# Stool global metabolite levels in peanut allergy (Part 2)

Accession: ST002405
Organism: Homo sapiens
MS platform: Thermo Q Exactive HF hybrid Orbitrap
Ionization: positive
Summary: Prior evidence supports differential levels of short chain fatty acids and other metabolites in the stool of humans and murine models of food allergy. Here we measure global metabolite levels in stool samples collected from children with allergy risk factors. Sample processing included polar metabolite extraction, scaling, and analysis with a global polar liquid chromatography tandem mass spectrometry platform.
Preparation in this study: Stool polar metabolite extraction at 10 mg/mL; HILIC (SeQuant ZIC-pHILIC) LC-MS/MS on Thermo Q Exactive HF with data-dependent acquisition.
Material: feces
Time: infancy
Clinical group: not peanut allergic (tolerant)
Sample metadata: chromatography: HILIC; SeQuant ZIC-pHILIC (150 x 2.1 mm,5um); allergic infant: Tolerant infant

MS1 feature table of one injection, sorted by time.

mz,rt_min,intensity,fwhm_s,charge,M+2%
312.130,8.81,9.6e4,17,-,-
257.126,8.81,9.1e4,27,-,-
171.113,8.83,5.4e5,41,-,-
139.018,8.83,3.3e5,20,-,-
174.113,8.83,3.1e5,12,-,-
199.070,8.83,2.5e5,12,-,-
241.106,8.83,2.3e5,15,1,-
113.060,8.83,2.1e5,16,-,-
164.067,8.83,1.8e5,39,-,-
172.097,8.83,1.7e5,15,-,-
192.087,8.83,1.7e5,15,-,-
188.092,8.83,1.6e5,17,-,-
234.096,8.83,1.4e5,12,-,-
257.123,8.83,9.3e4,27,-,-
263.159,8.83,8.9e4,19,-,-
128.954,8.83,8.4e4,8,-,-
449.234,8.86,1.9e5,20,1,-
104.053,8.86,1.2e5,8,-,-
90.056,8.86,1.2e5,17,-,-
104.091,8.86,1.1e5,16,-,-
160.060,8.86,1.0e5,12,-,-
400.125,8.86,9.2e4,11,-,-
118.109,8.88,1.8e5,9,-,-
277.091,8.88,9.7e4,22,-,-
118.063,8.90,4.2e5,4,-,-
184.061,8.90,1.7e5,6,-,-
194.103,8.90,1.4e5,21,-,-
190.108,8.90,1.3e5,32,-,-
205.091,8.90,1.1e5,7,-,-
200.104,8.90,1.0e5,8,-,-
397.206,8.90,9.2e4,19,-,-
206.046,8.90,8.5e4,19,-,-
86.061,8.92,3.2e5,14,-,-
164.092,8.92,2.2e5,17,-,-
192.087,8.92,1.9e5,8,-,-
198.125,8.92,1.8e5,16,-,-
224.114,8.92,1.7e5,13,-,-
146.981,8.92,1.7e5,20,-,-
163.133,8.92,1.6e5,13,-,-
131.071,8.92,1.1e5,9,-,-
214.083,8.92,9.4e4,6,-,-
206.044,8.92,9.1e4,18,-,-
170.092,8.94,2.4e5,19,-,-
180.068,8.94,1.1e5,14,-,-
294.164,8.94,9.4e4,9,-,-
168.066,8.96,2.7e5,9,-,-
379.171,8.96,1.8e5,16,-,-
236.150,8.96,1.5e5,13,-,-
277.088,8.96,1.3e5,18,-,-
130.113,8.96,1.3e5,8,-,-
294.167,8.96,1.3e5,9,-,-
342.138,8.96,1.3e5,16,-,-
174.113,8.96,1.2e5,5,-,-
219.124,8.96,1.1e5,10,-,-
270.120,8.96,1.0e5,9,-,-
238.130,8.96,1.0e5,22,-,-
72.092,8.96,8.5e4,11,-,-
170.093,8.98,3.3e5,15,-,-
225.085,8.98,3.2e5,46,-,-
354.141,8.98,2.7e5,24,-,-
206.103,8.98,2.3e5,22,-,-
166.087,8.98,2.2e5,13,-,-
159.112,8.98,1.3e5,9,-,-
236.148,8.98,1.2e5,11,-,-
270.117,8.98,1.0e5,10,-,-
198.123,8.98,1.0e5,17,-,-
204.107,8.98,1.0e5,13,-,-
284.169,8.98,9.5e4,8,-,-
209.091,8.98,8.6e4,9,-,-
339.175,9.00,2.7e5,19,-,-
354.137,9.00,2.5e5,26,-,-
186.077,9.00,1.8e5,25,-,-
180.070,9.00,1.6e5,13,-,-
126.056,9.00,1.0e5,9,-,-
336.203,9.00,9.8e4,10,-,-
334.187,9.00,8.6e4,22,-,-
227.113,9.03,1.8e5,16,-,-
336.200,9.03,1.4e5,11,-,-
379.167,9.03,1.3e5,35,-,-
608.194,9.03,1.2e5,18,-,-
397.210,9.03,1.1e5,19,-,-
306.117,9.03,1.0e5,15,-,-
118.133,9.06,3.5e5,12,-,-
227.115,9.06,2.4e5,8,-,-
361.243,9.06,1.3e5,20,-,-
130.060,9.06,1.3e5,11,-,-
238.127,9.06,1.1e5,24,-,-
130.114,9.06,1.1e5,7,-,-
188.112,9.06,9.1e4,13,-,-
118.040,9.08,4.1e5,7,-,-
95.025,9.08,1.6e5,12,-,-
306.120,9.08,1.4e5,12,-,-
599.179,9.08,1.3e5,21,-,-
318.166,9.08,1.2e5,10,-,-
633.126,9.08,1.1e5,18,-,-
471.219,9.08,9.9e4,7,-,-
121.785,9.08,9.5e4,18,-,-
107.876,9.08,8.2e4,28,-,-
288.202,9.10,3.0e5,28,-,-
72.071,9.10,2.8e5,11,-,-
